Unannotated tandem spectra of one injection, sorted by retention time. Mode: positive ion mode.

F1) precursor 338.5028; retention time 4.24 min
mz: [70.032,84.049,110.043,120.055,129.076,130.060,139.099,147.090,217.113,226.113,244.149,266.147,274.964,292.973]
abundance: [189,177,1000,343,367,136,78,321,109,100,245,80,105,157]

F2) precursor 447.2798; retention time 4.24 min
mz: [70.033,84.049,86.066,100.048,110.044,120.054,129.078,136.053,142.062,143.066,254.197,255.200,275.126,447.282]
abundance: [101,50,59,45,105,67,94,46,781,59,1000,210,148,68]

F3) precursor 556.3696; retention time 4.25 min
mz: [86.066,110.043,120.054,129.078,155.058,156.007,173.034,190.063,195.071,226.198,228.122,229.135,254.195,303.157]
abundance: [1000,160,176,231,110,122,280,385,204,429,126,111,382,141]

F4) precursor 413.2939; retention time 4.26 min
mz: [70.032,84.050,110.043,120.053,129.075,136.051,142.062,144.078,254.197,255.201,319.182,337.195,355.205,373.214]
abundance: [193,293,365,230,136,174,898,170,1000,149,321,294,330,193]

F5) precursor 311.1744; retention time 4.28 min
mz: [98.945,110.043,111.017,120.053,153.032,167.038,181.104,185.050,191.087,209.100,210.102,213.050,237.095,266.116]
abundance: [97,176,108,104,293,136,189,97,227,1000,181,123,151,100]

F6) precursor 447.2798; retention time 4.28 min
mz: [84.051,86.064,110.043,120.053,129.078,136.049,142.062,195.070,254.196,255.201,275.126,337.196,355.207,447.278]
abundance: [87,87,130,132,79,67,713,84,1000,185,179,85,67,67]

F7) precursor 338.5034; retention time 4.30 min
mz: [70.032,84.050,110.044,115.059,119.022,120.054,129.077,136.051,155.069,165.033,217.114,244.150,274.961,292.970]
abundance: [362,292,1000,134,118,168,324,580,132,202,182,464,167,230]

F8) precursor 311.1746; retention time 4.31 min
mz: [84.050,91.025,93.041,98.945,110.043,120.054,167.039,185.051,195.039,209.098,213.050,248.103,266.113,267.117]
abundance: [101,78,116,193,183,161,566,1000,90,305,229,128,378,112]

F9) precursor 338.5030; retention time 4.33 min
mz: [70.032,84.049,98.947,110.044,120.055,129.077,136.051,147.089,165.034,209.113,244.150,256.953,274.960,292.974]
abundance: [133,331,119,1000,276,431,384,241,135,103,305,103,112,142]

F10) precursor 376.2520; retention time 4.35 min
mz: [125.045,208.126,209.111,210.112,218.112,275.162,276.165,292.189,293.175,294.178,302.174,303.177,358.240,376.251]
abundance: [48,78,294,43,119,169,36,361,204,38,394,87,40,1000]

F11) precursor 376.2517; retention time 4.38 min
mz: [125.045,126.029,208.127,209.111,210.112,218.113,275.162,276.168,292.191,293.175,294.177,302.174,303.178,376.251]
abundance: [43,43,77,248,38,131,146,34,380,180,35,415,86,1000]

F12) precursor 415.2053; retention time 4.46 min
mz: [91.024,107.058,119.059,120.062,129.077,133.041,135.056]
abundance: [47,104,1000,110,38,36,100]

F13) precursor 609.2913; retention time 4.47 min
mz: [107.057,119.059,120.061,135.056,136.060,138.042,195.068,196.072,437.188]
abundance: [37,575,80,224,40,73,1000,115,54]

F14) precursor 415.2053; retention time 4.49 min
mz: [91.024,107.058,119.059,120.062,129.077,135.056]
abundance: [49,148,1000,138,33,105]

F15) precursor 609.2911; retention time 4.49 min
mz: [107.057,119.059,120.060,129.030,135.056,138.042,195.069,196.071,437.190]
abundance: [59,574,84,36,243,64,1000,119,44]

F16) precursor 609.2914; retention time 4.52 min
mz: [86.066,107.058,119.059,120.060,129.028,135.055,136.054,138.041,195.069,196.071,437.192]
abundance: [42,51,552,68,38,141,48,76,1000,114,45]

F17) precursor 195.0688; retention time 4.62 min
mz: [83.029,107.032,108.039,109.012,110.043,123.017,135.067,136.076,138.042,139.044,150.092,151.100,193.151,195.068]
abundance: [87,348,86,44,277,170,63,42,1000,41,38,187,57,268]

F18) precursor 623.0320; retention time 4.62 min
mz: [289.932,331.943,351.952,393.963,413.971,415.967,455.982,457.980,475.989,477.985,540.004,541.006,558.014,623.032]
abundance: [75,131,85,239,145,125,204,57,232,386,1000,105,315,814]

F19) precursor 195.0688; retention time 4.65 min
mz: [83.029,107.032,108.039,109.012,110.043,123.017,135.067,136.075,138.042,139.045,151.100,154.050,193.150,195.068]
abundance: [60,225,46,49,287,179,49,39,1000,51,101,33,48,264]

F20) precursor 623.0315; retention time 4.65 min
mz: [289.931,331.944,351.952,393.964,413.970,415.966,455.982,457.980,475.991,477.985,540.004,541.007,558.015,623.031]
abundance: [83,129,91,239,159,148,199,64,239,389,1000,85,298,760]

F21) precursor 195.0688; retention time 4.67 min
mz: [83.029,107.032,108.040,109.012,110.044,123.017,135.067,136.074,138.042,139.044,150.092,151.100,193.151,195.069]
abundance: [58,184,81,40,265,173,40,40,1000,48,46,137,54,253]

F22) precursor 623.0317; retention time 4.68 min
mz: [289.932,331.945,351.952,393.963,413.970,415.966,455.981,457.978,475.989,477.985,540.004,541.007,558.015,623.031]
abundance: [84,133,83,237,137,134,202,70,236,383,1000,91,358,778]

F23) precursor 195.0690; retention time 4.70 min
mz: [83.029,107.032,108.040,109.011,109.047,110.043,123.017,135.067,138.042,139.044,150.092,151.100,193.150,195.069]
abundance: [65,88,181,55,40,277,188,76,1000,42,58,173,55,226]

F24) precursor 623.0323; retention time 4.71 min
mz: [289.930,331.945,351.950,393.964,413.970,415.966,455.983,457.978,475.991,477.985,540.004,541.007,558.015,623.031]
abundance: [88,141,96,237,148,142,193,76,254,433,1000,102,337,822]

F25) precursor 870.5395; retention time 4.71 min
mz: [70.032,86.065,155.059,223.093,297.204,320.150,321.151,325.201,326.205,410.296,433.238,438.291,439.294,551.375]
abundance: [62,215,116,64,114,965,182,1000,170,60,57,948,227,103]

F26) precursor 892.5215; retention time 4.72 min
mz: [98.946,320.153,321.151,325.203,439.291,745.450,746.450,747.446,892.519]
abundance: [9,16,12,9,9,156,53,15,1000]

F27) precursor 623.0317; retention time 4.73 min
mz: [289.932,331.943,351.952,393.964,413.970,415.966,455.983,457.979,475.988,477.984,540.004,541.007,558.015,623.031]
abundance: [78,131,96,262,171,136,191,71,221,382,1000,94,333,807]

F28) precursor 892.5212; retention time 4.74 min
mz: [86.066,129.078,195.071,573.364,745.453,746.449,892.519]
abundance: [13,12,11,19,113,47,1000]

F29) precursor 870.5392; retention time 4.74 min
mz: [86.065,155.059,223.092,297.206,320.149,321.151,322.156,325.202,326.207,433.241,438.291,439.294,551.379,552.382]
abundance: [255,188,55,96,800,140,41,1000,218,74,870,195,130,73]

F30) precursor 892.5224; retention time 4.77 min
mz: [235.123,320.149,348.223,462.325,512.279,707.234,745.456,746.436,892.520]
abundance: [77,115,53,47,52,50,175,65,1000]

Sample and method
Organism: Paenibacillus
Instrument: impact HD
Preparation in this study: Culture extracts by C18 SPE eluted with methanol; UltiMate 3000 UPLC, Kinetex C18 column (50x2.1 mm), Bruker maXis Impact Q-TOF, ESI positive mode.
Sample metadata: treatment: coffee extract; time: 48 h; material: bacterial culture extract; medium: Nutrient Broth
Dataset: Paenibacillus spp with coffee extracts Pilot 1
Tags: Paenibacillus, Coffee
